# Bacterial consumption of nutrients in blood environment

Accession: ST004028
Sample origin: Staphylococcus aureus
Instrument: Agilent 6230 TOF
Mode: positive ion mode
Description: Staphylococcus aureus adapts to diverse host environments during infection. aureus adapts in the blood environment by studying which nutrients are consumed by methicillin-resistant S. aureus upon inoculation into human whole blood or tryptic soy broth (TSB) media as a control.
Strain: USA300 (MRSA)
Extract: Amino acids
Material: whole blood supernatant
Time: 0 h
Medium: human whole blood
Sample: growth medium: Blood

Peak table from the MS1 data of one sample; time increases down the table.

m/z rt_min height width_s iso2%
611.319 1.30 2.1e4 8 -
297.077 1.30 2.0e4 9 -
464.208 1.30 1.8e4 5 -
126.102 1.30 1.5e4 16 -
660.312 1.30 1.3e4 32 -
466.322 1.32 4.3e4 7 -
211.094 1.32 3.5e4 6 -
792.343 1.32 3.4e4 7 -
90.058 1.32 2.3e4 11 -
793.335 1.32 2.3e4 11 -
113.099 1.32 2.2e4 18 -
109.101 1.32 2.2e4 17 -
285.157 1.32 1.8e4 10 -
515.415 1.32 1.5e4 6 -
277.123 1.33 4.0e4 8 -
532.438 1.33 3.8e4 13 -
475.169 1.33 2.8e4 9 -
354.132 1.33 1.8e4 12 -
502.237 1.33 1.2e4 6 -
213.145 1.33 1.2e4 7 -
520.322 1.33 1.0e4 4 -
580.299 1.33 9.9e3 7 -
501.221 1.35 4.5e4 8 -
485.254 1.35 3.5e4 5 -
644.566 1.35 3.3e4 14 -
457.148 1.35 3.3e4 5 -
553.376 1.35 1.9e4 14 -
747.370 1.35 1.8e4 4 -
358.170 1.37 4.7e4 4 -
372.182 1.37 4.2e4 8 -
380.160 1.37 4.1e4 4 -
493.233 1.37 3.8e4 5 -
394.168 1.37 3.7e4 4 -
499.206 1.37 3.4e4 7 -
435.223 1.37 3.0e4 4 -
559.519 1.37 2.9e4 18 -
471.244 1.37 2.2e4 8 -
406.332 1.37 1.9e4 24 -
622.283 1.37 1.7e4 4 -
204.120 1.37 1.6e4 4 -
661.304 1.37 1.4e4 4 -
600.273 1.37 9.8e3 5 -
115.116 1.38 2.5e4 7 -
319.157 1.38 2.5e4 4 -
451.192 1.38 2.4e4 7 -
302.161 1.38 2.4e4 7 -
350.166 1.38 2.1e4 4 -
204.087 1.38 1.7e4 7 -
515.209 1.38 1.4e4 6 -
218.149 1.38 1.3e4 5 -
274.165 1.38 1.2e4 9 -
479.223 1.40 3.3e4 4 -
879.641 1.40 2.8e4 5 -
148.064 1.40 2.5e4 4 -
179.160 1.40 2.3e4 6 -
457.233 1.40 2.3e4 14 -
695.305 1.40 1.1e4 4 -
173.091 1.42 3.9e4 12 -
215.131 1.42 2.9e4 13 -
185.130 1.42 1.8e4 13 -
336.161 1.42 1.7e4 7 -
536.308 1.42 1.3e4 6 -
558.291 1.42 1.2e4 5 -
616.492 1.42 9.0e3 5 -
149.122 1.43 2.9e4 26 -
314.175 1.43 2.3e4 8 -
515.423 1.43 1.4e4 18 -
98.094 1.43 1.1e4 21 -
269.105 1.45 4.0e4 14 -
476.331 1.45 1.7e4 6 -
565.573 1.45 1.6e4 12 -
280.264 1.45 1.4e4 25 -
718.350 1.45 1.4e4 32 -
336.323 1.45 1.3e4 15 -
153.135 1.45 1.2e4 5 -
560.521 1.45 1.2e4 10 -
666.689 1.47 4.8e4 10 -
245.081 1.47 4.4e4 11 -
55.052 1.47 4.4e4 25 -
279.161 1.47 2.9e4 12 -
283.285 1.47 2.1e4 27 -
429.326 1.47 1.6e4 4 -
694.721 1.47 1.5e4 8 -
259.187 1.47 1.3e4 4 -
340.356 1.47 1.2e4 7 -
587.548 1.47 1.0e4 9 -
518.352 1.47 1.0e4 5 -
407.337 1.47 8.7e3 4 -
236.121 1.48 3.5e4 6 -
183.082 1.48 2.6e4 18 -
152.143 1.48 2.2e4 12 -
513.500 1.48 1.7e4 24 -
256.278 1.48 1.5e4 9 -
385.352 1.48 1.3e4 12 -
256.176 1.48 1.1e4 6 -
590.458 1.48 1.1e4 19 -
199.180 1.50 2.9e4 26 -
487.361 1.50 2.5e4 29 -
216.196 1.50 2.2e4 9 -
531.388 1.50 2.2e4 20 -
575.413 1.50 1.9e4 13 -
570.458 1.50 1.7e4 20 -
824.225 1.50 1.7e4 20 -
879.284 1.50 1.5e4 19 -
517.367 1.50 1.4e4 14 -
473.348 1.50 1.4e4 21 -
128.105 1.50 1.3e4 19 -
86.062 1.50 1.2e4 23 -
561.401 1.50 1.2e4 5 -
342.336 1.50 1.2e4 16 -
474.112 1.50 1.1e4 17 -
520.343 1.50 1.1e4 8 -
235.141 1.50 1.0e4 10 -
269.189 1.52 4.2e4 17 -
584.268 1.52 3.1e4 8 -
486.115 1.52 2.4e4 11 -
87.086 1.52 2.4e4 18 -
303.171 1.52 2.4e4 12 -
472.113 1.52 1.9e4 16 -
387.157 1.52 1.8e4 4 -
76.046 1.52 1.8e4 23 -
255.100 1.52 1.5e4 6 -
528.410 1.52 1.5e4 30 -
104.101 1.52 1.4e4 15 -
614.486 1.52 1.4e4 17 -
445.086 1.52 1.4e4 10 -
156.138 1.52 1.3e4 14 -
541.236 1.52 1.1e4 17 -
673.324 1.52 1.1e4 20 -
501.378 1.52 9.4e3 15 -
310.315 1.52 9.3e3 7 -
453.219 1.52 9.0e3 6 -
110.096 1.53 3.8e4 7 -
252.176 1.53 3.5e4 15 -
389.255 1.53 3.3e4 6 -
270.318 1.53 2.8e4 13 -
302.187 1.53 2.6e4 5 -
479.317 1.53 2.3e4 7 -
304.302 1.53 2.0e4 6 -
218.106 1.53 1.8e4 16 -
390.252 1.53 1.5e4 4 -
166.105 1.53 1.3e4 22 -
365.195 1.53 1.1e4 10 -
174.182 1.53 9.7e3 10 -
192.136 1.53 9.1e3 9 -
331.213 1.55 3.6e4 7 -
251.187 1.55 3.5e4 14 -
262.181 1.55 3.0e4 23 -
300.294 1.55 2.5e4 6 -
314.307 1.55 2.3e4 16 -
452.378 1.55 2.2e4 6 -
228.269 1.55 2.1e4 10 -
141.137 1.55 1.7e4 4 -
583.262 1.55 1.7e4 7 -
490.324 1.55 1.6e4 11 -
202.113 1.55 1.6e4 18 -
501.224 1.55 1.6e4 5 -
151.123 1.55 1.5e4 14 -
299.304 1.55 1.5e4 8 -
472.345 1.55 1.3e4 5 -
296.144 1.55 1.3e4 13 -
386.313 1.55 1.3e4 6 -
418.367 1.55 1.2e4 5 -
398.331 1.57 4.0e4 5 -
230.250 1.57 3.3e4 8 -
330.338 1.57 3.1e4 6 -
312.365 1.57 3.0e4 7 -
242.286 1.57 2.8e4 8 -
288.289 1.57 2.8e4 8 -
200.239 1.57 2.8e4 8 -
182.191 1.57 2.4e4 15 -
308.134 1.57 2.3e4 12 -
351.351 1.57 2.1e4 9 -
158.098 1.57 2.0e4 13 -
514.304 1.57 1.8e4 6 -
144.172 1.57 1.8e4 15 -
430.050 1.57 1.4e4 7 -
235.207 1.57 1.4e4 11 -
472.270 1.57 1.3e4 12 -
493.021 1.57 1.2e4 11 -
341.240 1.57 1.0e4 9 -
157.169 1.57 9.9e3 9 -
327.212 1.57 9.2e3 9 -
372.316 1.58 4.5e4 7 -
354.987 1.58 3.7e4 11 -
399.314 1.58 3.1e4 12 -
267.259 1.58 2.7e4 11 -
370.299 1.58 2.6e4 7 -
181.143 1.58 2.3e4 18 -
256.297 1.58 2.2e4 4 -
284.327 1.58 2.0e4 5 -
429.208 1.58 1.9e4 4 -
193.151 1.58 1.6e4 15 -
269.252 1.58 1.5e4 9 -
244.198 1.58 1.1e4 14 -
226.175 1.58 1.1e4 7 -
249.214 1.58 9.6e3 5 -
430.317 1.58 9.6e3 8 -
277.254 1.58 9.2e3 5 -
460.308 1.58 8.8e3 5 -
